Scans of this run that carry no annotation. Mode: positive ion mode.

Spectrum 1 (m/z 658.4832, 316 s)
M/Z|Relative intensity
89.057|12
99.078|27
115.071|12
117.090|100
175.131|79
215.184|13
233.175|32
234.175|23
291.214|26
327.234|10
343.127|60
357.148|23
407.308|19
426.300|11
595.304|20
613.291|10
655.266|13
656.336|12

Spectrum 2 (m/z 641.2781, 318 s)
M/Z|Relative intensity
121.069|11
173.129|10
183.119|10
199.150|15
200.149|16
219.118|11
253.008|12
327.195|18
345.221|11
358.174|10
488.305|9
519.253|32
520.243|14
579.276|33
581.247|21
639.236|10
639.299|100
641.274|91

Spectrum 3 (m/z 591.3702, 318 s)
M/Z|Relative intensity
95.085|6
201.145|7
215.130|6
218.935|6
233.795|6
275.200|6
343.258|5
390.975|7
429.289|5
435.293|10
475.228|16
522.207|6
529.838|5
535.263|6
545.378|5
545.439|5
589.383|6
591.370|100

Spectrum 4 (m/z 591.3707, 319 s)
M/Z|Relative intensity
81.068|4
95.086|4
140.088|5
175.075|5
203.126|7
213.155|4
245.101|4
271.173|6
273.189|6
353.177|5
405.183|4
487.333|8
491.096|4
513.060|4
545.361|11
548.369|4
566.202|4
591.370|100

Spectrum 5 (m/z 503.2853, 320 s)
M/Z|Relative intensity
147.115|9
203.160|8
224.780|11
226.977|12
230.163|9
245.190|8
247.170|10
307.178|12
357.199|10
394.266|9
440.154|16
457.268|13
457.322|10
463.181|10
478.171|12
485.242|7
501.327|13
503.283|100

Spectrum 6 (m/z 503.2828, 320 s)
M/Z|Relative intensity
121.063|5
159.112|6
201.040|5
227.054|4
309.237|4
397.036|6
399.232|7
437.192|7
438.146|4
440.157|4
442.191|4
442.998|5
445.128|6
457.281|19
458.290|4
487.225|5
495.139|4
503.283|100

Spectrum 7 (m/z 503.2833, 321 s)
M/Z|Relative intensity
80.054|8
107.088|10
134.104|9
135.117|7
140.145|8
147.079|11
187.145|11
324.129|9
325.263|10
367.245|8
422.238|9
440.167|7
458.173|11
459.300|8
460.185|12
463.164|8
501.335|9
503.285|100

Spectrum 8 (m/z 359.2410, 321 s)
M/Z|Relative intensity
119.016|7
119.086|12
131.011|7
133.103|8
172.950|7
312.001|6
339.290|8
340.233|7
341.245|5
357.142|37
359.242|100

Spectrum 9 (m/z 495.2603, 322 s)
M/Z|Relative intensity
87.042|12
119.087|8
123.077|8
147.113|7
173.085|7
176.154|10
177.171|8
203.127|14
375.236|8
376.218|9
377.221|12
405.168|10
435.232|19
437.203|10
442.195|17
459.333|9
493.240|17
495.262|100

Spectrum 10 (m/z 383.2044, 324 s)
M/Z|Relative intensity
121.096|7
126.097|7
173.016|13
179.985|5
263.147|6
264.167|10
267.125|11
269.153|11
285.285|6
323.181|26
364.283|8
381.254|10
383.206|100

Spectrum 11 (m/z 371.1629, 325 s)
M/Z|Relative intensity
85.101|6
91.053|8
123.084|6
149.130|7
171.122|8
173.133|7
182.067|7
187.146|7
206.968|6
268.263|9
309.212|6
322.236|8
327.163|7
328.205|6
337.235|7
346.223|6
351.017|9
371.163|100

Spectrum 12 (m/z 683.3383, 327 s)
M/Z|Relative intensity
296.172|9
321.251|12
335.180|15
336.163|10
351.157|10
357.149|100
367.231|12
371.118|9
371.162|96
371.457|9
372.164|30
373.157|10
387.150|9
631.014|9
680.417|11
680.476|12
681.297|20
681.448|12

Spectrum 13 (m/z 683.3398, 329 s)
M/Z|Relative intensity
100.951|6
170.070|6
279.103|6
291.057|6
336.200|8
356.920|6
357.148|48
358.152|14
371.161|100
373.125|9
504.258|7
526.276|11
622.380|6
625.224|6
638.302|6
643.056|6
653.127|10
681.307|24

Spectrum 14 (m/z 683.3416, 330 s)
M/Z|Relative intensity
121.062|14
124.081|10
147.028|7
173.102|9
273.164|8
315.169|7
335.170|12
357.147|100
358.146|19
359.152|9
371.163|83
472.927|9
623.303|8
669.419|9
679.465|13
680.464|15
681.308|10
681.366|8

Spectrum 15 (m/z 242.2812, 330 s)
M/Z|Relative intensity
85.102|31
206.195|7
242.284|100

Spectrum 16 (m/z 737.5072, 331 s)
M/Z|Relative intensity
160.119|3
183.115|4
293.073|3
353.211|3
371.227|4
405.166|6
449.320|3
499.229|3
509.286|4
574.864|3
627.678|3
628.302|3
675.400|3
677.351|3
700.300|3
713.337|4
729.363|4
737.506|100

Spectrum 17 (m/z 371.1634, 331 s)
M/Z|Relative intensity
91.052|8
137.130|7
159.119|9
191.175|9
268.252|6
273.948|6
309.212|8
327.986|7
346.215|8
352.281|5
369.187|6
371.160|100

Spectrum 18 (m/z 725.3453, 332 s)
M/Z|Relative intensity
89.059|10
145.104|7
227.847|11
285.189|8
357.150|12
371.170|14
425.230|11
486.251|9
545.278|10
605.288|8
606.306|11
607.280|9
645.335|11
665.313|13
666.323|10
667.265|11
712.907|9
725.339|100

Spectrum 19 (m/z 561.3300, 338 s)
M/Z|Relative intensity
107.083|9
145.100|13
159.118|7
163.141|6
177.135|7
201.167|23
202.167|14
207.070|5
243.288|5
299.147|5
439.267|9
513.119|6
515.299|7
515.352|7
542.410|7
559.321|6
559.388|6
561.328|100

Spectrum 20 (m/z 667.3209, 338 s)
M/Z|Relative intensity
104.044|12
175.097|15
202.168|12
287.205|16
288.210|21
388.151|11
469.248|11
487.264|12
521.454|12
527.307|11
530.303|13
549.265|18
587.296|27
607.304|40
608.308|11
609.279|26
665.325|16
667.329|100

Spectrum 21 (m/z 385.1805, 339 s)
M/Z|Relative intensity
95.084|9
109.062|6
130.087|5
152.030|14
273.244|8
317.695|12
324.329|9
366.248|5
367.263|7
379.238|5
383.169|14
385.179|100

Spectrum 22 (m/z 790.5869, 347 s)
M/Z|Relative intensity
89.058|17
105.069|18
117.091|26
173.125|16
187.106|22
195.124|21
217.116|15
282.278|18
391.095|16
419.181|18
439.244|17
621.593|20
661.388|16
679.019|16
743.321|27
766.383|22
769.428|28
790.579|100

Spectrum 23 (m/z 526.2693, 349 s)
M/Z|Relative intensity
117.071|7
119.083|6
121.101|6
133.098|7
203.182|20
221.187|11
285.183|8
343.224|10
345.197|25
405.225|53
406.224|14
463.271|6
465.246|100
466.254|13
511.379|6
523.287|35
524.285|13
526.276|49

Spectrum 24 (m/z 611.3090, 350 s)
M/Z|Relative intensity
103.075|9
132.091|9
147.115|9
427.226|8
429.269|15
431.256|19
459.215|8
491.260|19
515.253|10
549.301|8
550.291|14
551.284|36
566.042|11
591.380|11
608.374|12
608.878|12
609.323|40
611.304|100

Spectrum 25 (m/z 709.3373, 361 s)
M/Z|Relative intensity
97.065|8
133.104|12
166.097|12
177.113|11
187.110|8
219.139|9
232.136|9
253.146|10
357.158|10
385.174|12
409.230|11
427.297|8
469.256|9
529.285|13
649.312|22
705.446|18
707.456|13
709.346|100

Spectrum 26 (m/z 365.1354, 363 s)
M/Z|Relative intensity
97.066|4
99.080|7
114.088|4
169.120|6
171.077|4
178.169|5
197.024|4
213.951|6
231.216|7
241.094|5
300.948|4
319.277|5
333.259|5
363.199|5
363.260|4
365.138|100

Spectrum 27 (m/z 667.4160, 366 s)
M/Z|Relative intensity
85.100|26
89.059|87
124.081|20
133.085|77
165.089|23
166.091|25
177.112|90
188.106|26
209.117|22
221.139|38
243.151|20
291.230|47
302.185|19
333.214|22
407.207|22
659.744|22
665.423|29
667.409|100

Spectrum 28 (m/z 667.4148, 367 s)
M/Z|Relative intensity
89.059|53
121.066|19
133.085|76
144.076|19
166.089|23
177.113|42
221.139|31
247.208|26
254.143|19
265.167|22
291.231|31
407.198|26
495.259|17
660.079|29
661.395|25
665.425|48
665.761|44
667.409|100

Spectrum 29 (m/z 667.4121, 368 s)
M/Z|Relative intensity
85.100|24
89.059|58
121.063|24
133.085|77
177.112|51
199.129|16
221.140|26
247.205|35
276.153|19
333.221|14
407.202|26
451.232|16
495.263|17
657.386|20
659.746|22
665.420|33
665.761|34
667.410|100

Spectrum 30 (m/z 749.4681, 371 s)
M/Z|Relative intensity
89.058|36
102.069|6
121.065|11
131.070|11
133.085|38
155.100|8
177.112|25
199.126|11
221.138|12
243.150|8
247.206|12
265.163|6
291.233|17
309.193|8
738.457|11
738.961|7
746.974|100
747.472|94

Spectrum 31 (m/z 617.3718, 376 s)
M/Z|Relative intensity
89.058|18
133.086|15
166.090|6
177.113|8
199.126|7
221.140|7
227.201|15
247.205|8
291.234|6
331.950|8
393.972|8
415.970|6
540.006|18
606.378|9
606.885|7
614.892|26
615.396|24
617.369|100

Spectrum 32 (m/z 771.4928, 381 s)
M/Z|Relative intensity
89.060|1
121.065|1
133.085|1
149.094|1
281.224|1
291.228|1
331.171|1
435.219|1
479.246|1
685.385|3
686.388|1
767.539|3
768.454|1
768.522|2
769.414|1
769.454|2
769.534|1
771.488|100

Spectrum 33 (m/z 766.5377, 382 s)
M/Z|Relative intensity
89.059|39
121.063|12
124.077|12
133.085|51
177.115|14
191.111|19
247.198|28
293.222|17
331.183|16
357.291|11
397.275|29
680.442|13
718.487|11
763.381|19
763.503|27
764.454|16
764.507|33
766.529|100

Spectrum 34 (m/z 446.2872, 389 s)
M/Z|Relative intensity
85.098|2
89.058|11
113.133|2
117.090|4
133.086|11
135.114|2
144.079|4
166.092|4
175.094|2
177.112|11
188.103|5
210.117|4
232.134|2
351.210|2
351.699|2
435.305|3
436.307|2
446.288|100

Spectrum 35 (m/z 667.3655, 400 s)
M/Z|Relative intensity
121.100|5
216.181|4
326.281|4
367.262|6
427.277|7
487.312|9
545.345|4
546.342|4
547.334|7
548.330|5
605.354|5
607.344|17
608.355|6
663.460|18
664.482|8
665.391|15
665.474|6
667.366|100

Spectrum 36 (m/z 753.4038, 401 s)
M/Z|Relative intensity
119.049|5
121.066|6
133.085|6
135.115|5
147.119|9
362.220|5
453.293|10
513.315|13
573.336|18
633.349|7
634.386|7
691.422|7
693.381|25
694.385|12
751.425|39
751.522|21
751.650|5
753.405|100

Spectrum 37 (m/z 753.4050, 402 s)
M/Z|Relative intensity
99.079|7
133.085|7
265.166|3
371.302|4
511.346|4
513.313|4
558.298|3
573.341|9
633.352|5
634.366|3
691.391|10
692.398|4
693.373|10
694.380|8
695.381|3
751.420|28
751.517|22
753.404|100

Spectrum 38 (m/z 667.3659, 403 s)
M/Z|Relative intensity
117.090|4
133.099|4
189.208|4
285.256|6
313.170|4
362.221|4
409.194|4
427.271|8
451.229|5
487.297|9
488.306|7
547.316|16
605.355|8
607.354|31
608.348|9
663.446|5
665.388|33
667.366|100

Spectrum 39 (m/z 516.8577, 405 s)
M/Z|Relative intensity
81.029|53
133.089|88
144.071|78
155.100|53
166.091|45
186.121|44
186.938|41
188.102|72
199.128|43
210.117|67
221.140|75
230.150|49
298.171|54
301.215|66
417.246|78
417.746|46
508.348|100
515.291|39

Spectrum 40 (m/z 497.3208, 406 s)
M/Z|Relative intensity
83.084|5
89.059|19
133.084|10
144.079|8
155.102|5
166.090|12
177.114|7
188.100|7
210.119|7
232.128|9
375.246|8
395.229|6
435.266|15
486.336|7
494.317|6
494.849|8
495.292|82
497.320|100

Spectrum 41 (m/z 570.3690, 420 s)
M/Z|Relative intensity
87.046|3
89.060|14
133.086|11
146.069|3
166.089|4
177.115|7
221.139|4
242.286|3
285.277|4
286.208|4
308.230|4
330.240|3
461.265|4
559.392|4
559.873|10
567.891|9
568.399|17
570.371|100

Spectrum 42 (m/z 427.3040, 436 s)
M/Z|Relative intensity
81.069|2
109.104|2
123.080|5
127.108|2
129.101|2
135.123|2
137.128|2
165.084|2
166.085|11
193.104|3
218.782|2
268.038|2
368.333|2
385.232|2
408.321|3
410.313|2
425.339|5
427.302|100

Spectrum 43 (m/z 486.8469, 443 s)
M/Z|Relative intensity
79.052|42
133.084|99
134.082|37
155.085|40
163.824|38
166.092|38
175.093|37
177.116|81
188.101|76
211.243|40
221.144|69
232.128|100
349.176|43
373.212|46
417.281|40
419.055|47
450.341|56
478.332|92

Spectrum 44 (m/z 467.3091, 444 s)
M/Z|Relative intensity
85.100|2
89.059|9
133.083|13
144.077|3
155.097|2
159.095|3
166.089|2
169.203|2
177.111|4
188.107|6
210.117|3
221.139|3
232.132|2
351.200|3
456.818|3
457.325|2
465.325|3
467.311|100

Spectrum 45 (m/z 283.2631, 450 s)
M/Z|Relative intensity
79.051|4
85.025|8
97.064|5
109.101|5
111.115|8
116.109|6
167.140|3
186.899|4
193.157|5
200.197|6
225.213|4
242.252|4
242.281|10
249.900|4
265.247|3
266.253|4
283.265|100

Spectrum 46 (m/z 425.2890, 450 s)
M/Z|Relative intensity
89.058|2
121.099|4
133.095|3
134.093|2
137.128|2
157.099|2
159.121|2
232.124|3
281.120|3
289.242|4
361.306|2
367.143|2
378.333|2
389.311|3
407.339|3
409.316|4
423.350|3
425.290|100

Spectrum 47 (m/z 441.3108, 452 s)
M/Z|Relative intensity
109.100|62
121.101|54
123.122|75
165.091|54
175.145|58
181.158|46
221.153|35
232.833|100
234.143|56
314.300|69
322.256|81
341.197|46
360.973|42
401.474|81
405.186|42
438.514|48
439.075|35
439.221|62

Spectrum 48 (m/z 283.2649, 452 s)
M/Z|Relative intensity
99.077|6
105.067|8
108.090|5
177.115|7
197.118|4
221.895|5
259.886|4
283.265|100

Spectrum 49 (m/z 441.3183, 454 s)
M/Z|Relative intensity
101.096|6
109.102|5
133.085|8
147.109|5
149.129|5
158.115|5
162.905|5
177.111|9
205.124|6
231.174|5
272.194|6
342.282|6
364.034|6
410.269|7
423.299|5
438.523|5
439.508|10
441.319|100

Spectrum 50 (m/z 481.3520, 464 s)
M/Z|Relative intensity
87.044|7
95.082|7
171.041|8
199.176|6
215.114|6
233.227|6
263.230|4
331.938|7
372.800|4
390.738|5
435.359|7
436.370|5
461.154|5
461.404|4
463.371|4
479.335|5
481.353|100

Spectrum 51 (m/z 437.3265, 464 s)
M/Z|Relative intensity
85.099|5
98.984|100
141.125|7
159.119|11
169.173|5
175.133|7
178.121|6
187.994|6
219.210|15
246.227|6
267.166|13
269.033|5
356.961|5
435.374|7
437.324|60

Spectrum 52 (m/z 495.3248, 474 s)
M/Z|Relative intensity
85.097|4
87.048|3
89.059|9
95.083|4
97.098|4
133.086|19
134.092|4
155.098|4
177.112|5
178.114|4
265.159|3
284.127|3
285.177|3
311.294|76
312.302|18
313.309|3
493.346|3
495.323|100

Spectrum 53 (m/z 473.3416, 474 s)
M/Z|Relative intensity
89.059|38
95.087|6
117.089|7
124.082|7
133.084|17
149.136|6
163.143|7
175.106|5
177.111|10
199.126|7
221.078|6
267.266|7
283.089|5
311.294|100
312.302|34
313.308|8
441.266|5
471.328|16

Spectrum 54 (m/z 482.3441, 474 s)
M/Z|Relative intensity
87.047|5
95.084|7
115.110|7
133.082|8
144.078|8
151.097|5
166.090|5
175.132|5
232.084|5
239.150|7
267.276|6
311.296|100
312.296|24
315.240|4
463.398|12
479.295|4
479.777|5
480.535|6

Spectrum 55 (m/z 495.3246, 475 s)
M/Z|Relative intensity
80.052|6
83.090|4
89.058|5
97.103|4
133.086|4
179.179|3
221.139|5
269.921|5
311.219|3
311.294|32
312.297|5
435.362|4
454.354|4
462.386|3
468.847|3
490.051|3
493.662|4
495.321|100

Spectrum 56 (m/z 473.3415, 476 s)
M/Z|Relative intensity
89.058|21
99.119|19
108.082|29
116.991|23
117.090|24
131.052|25
133.088|23
175.126|28
291.218|21
307.099|25
311.297|99
312.298|69
417.213|19
427.349|34
437.212|18
441.378|23
446.420|21
471.335|100

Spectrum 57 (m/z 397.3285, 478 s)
M/Z|Relative intensity
99.042|6
205.177|12
292.124|10
311.290|11
366.396|6
395.354|17
397.329|100

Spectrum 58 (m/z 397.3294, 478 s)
M/Z|Relative intensity
133.085|6
153.125|5
161.096|3
166.166|7
205.122|4
220.180|6
247.308|4
265.073|5
265.243|4
278.256|6
288.196|5
312.295|5
327.334|5
335.288|4
395.264|4
397.327|100

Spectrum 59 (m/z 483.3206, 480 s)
M/Z|Relative intensity
87.043|38
98.984|36
99.115|59
117.089|38
164.151|41
189.146|47
273.193|64
286.222|47
291.209|34
295.211|71
302.196|36
311.282|45
352.846|60
425.821|34
465.395|41
480.434|91
481.265|100
481.558|41

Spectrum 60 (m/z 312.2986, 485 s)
M/Z|Relative intensity
123.119|20
124.121|16
159.022|20
242.286|19
256.260|12
292.696|17
312.303|100

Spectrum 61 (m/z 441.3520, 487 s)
M/Z|Relative intensity
109.097|4
133.082|5
167.105|7
175.113|4
241.049|5
246.935|4
311.293|12
336.327|5
387.188|5
414.849|4
434.261|4
438.391|5
438.422|4
438.509|27
439.310|6
439.512|10
441.353|100

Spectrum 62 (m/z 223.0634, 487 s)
M/Z|Relative intensity
133.100|13
155.976|15
165.056|11
182.963|18
192.003|12
200.975|15
205.074|11
207.032|15
209.010|37
210.006|11
223.061|100

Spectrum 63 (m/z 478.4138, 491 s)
M/Z|Relative intensity
89.057|3
98.991|5
117.002|6
121.101|5
126.021|4
155.011|3
199.132|3
219.171|4
257.200|4
258.197|4
267.164|4
307.110|3
311.295|100
312.298|22
313.295|5
419.225|7
461.323|3
462.379|5

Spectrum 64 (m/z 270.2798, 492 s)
M/Z|Relative intensity
84.079|16
116.058|8
124.120|10
126.972|7
172.161|13
270.281|100

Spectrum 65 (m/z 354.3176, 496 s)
M/Z|Relative intensity
75.027|11
83.085|7
85.100|8
95.016|7
117.072|10
147.084|8
175.145|7
197.850|9
241.128|7
251.132|7
295.274|11
303.309|7
312.333|7
313.292|35
314.285|10
331.301|100
332.306|16
349.308|11

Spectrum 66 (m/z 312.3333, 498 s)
M/Z|Relative intensity
95.082|40
125.095|47
128.062|41
188.880|47
218.899|38
268.072|50
269.293|40
270.280|100
310.311|76

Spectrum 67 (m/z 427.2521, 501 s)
M/Z|Relative intensity
81.027|5
109.101|100
121.031|5
126.134|5
137.130|6
178.999|5
179.175|5
198.990|10
213.011|13
215.010|8
231.007|5
248.018|5
267.272|6
268.227|5
393.340|9
393.370|24
394.373|8
421.134|5

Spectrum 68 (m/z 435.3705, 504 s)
M/Z|Relative intensity
80.972|6
98.959|4
98.984|100
109.100|4
116.990|5
133.083|4
179.006|7
188.089|5
198.991|6
214.981|8
267.091|9
267.175|13
299.817|4
315.108|6
389.343|5
415.353|5
433.169|7
433.294|8

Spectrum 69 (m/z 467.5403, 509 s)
M/Z|Relative intensity
85.101|53
98.983|35
108.085|40
109.098|33
121.104|42
149.045|40
149.133|60
224.058|42
242.275|33
248.092|33
250.156|38
331.226|40
363.303|33
385.281|36
401.370|36
419.031|53
450.359|44
467.537|100

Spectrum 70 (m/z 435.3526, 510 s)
M/Z|Relative intensity
98.983|100
116.991|7
180.976|3
198.988|5
210.981|3
216.990|3
267.175|5
392.193|3
433.300|12
433.748|3

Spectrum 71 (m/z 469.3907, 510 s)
M/Z|Relative intensity
108.009|7
121.098|4
133.082|5
262.113|4
283.170|4
284.796|3
341.289|4
342.285|5
384.164|6
401.340|3
407.192|5
466.368|4
466.536|75
467.327|6
467.369|4
467.483|3
467.542|44
469.391|100

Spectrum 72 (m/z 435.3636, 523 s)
M/Z|Relative intensity
98.960|3
98.984|100
116.996|10
180.982|4
183.995|4
197.013|5
198.019|4
213.007|4
214.982|4
228.999|7
267.169|5
422.317|3
433.300|21
435.365|5

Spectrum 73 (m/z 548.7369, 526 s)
M/Z|Relative intensity
79.023|12
99.075|20
108.085|9
117.089|100
146.110|12
157.121|8
175.132|79
233.176|34
234.175|9
253.214|12
285.288|8
291.214|11
302.210|10
311.283|12
312.298|8
541.411|9
545.386|14
546.375|19

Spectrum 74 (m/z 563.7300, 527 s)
M/Z|Relative intensity
81.032|18
82.035|13
99.077|18
108.087|12
116.077|12
117.089|32
127.078|12
168.122|13
186.127|18
233.176|13
282.281|100
283.261|14
283.286|18
310.319|28
311.319|16
335.188|12
561.326|49
561.364|39

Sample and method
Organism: Homo sapiens
Mass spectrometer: maXis
Study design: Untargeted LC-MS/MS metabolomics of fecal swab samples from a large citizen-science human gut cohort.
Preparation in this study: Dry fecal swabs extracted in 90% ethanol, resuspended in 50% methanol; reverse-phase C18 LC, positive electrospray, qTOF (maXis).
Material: feces
Extract: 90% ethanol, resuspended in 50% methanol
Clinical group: healthy
Project: AmericanGut3K dataset
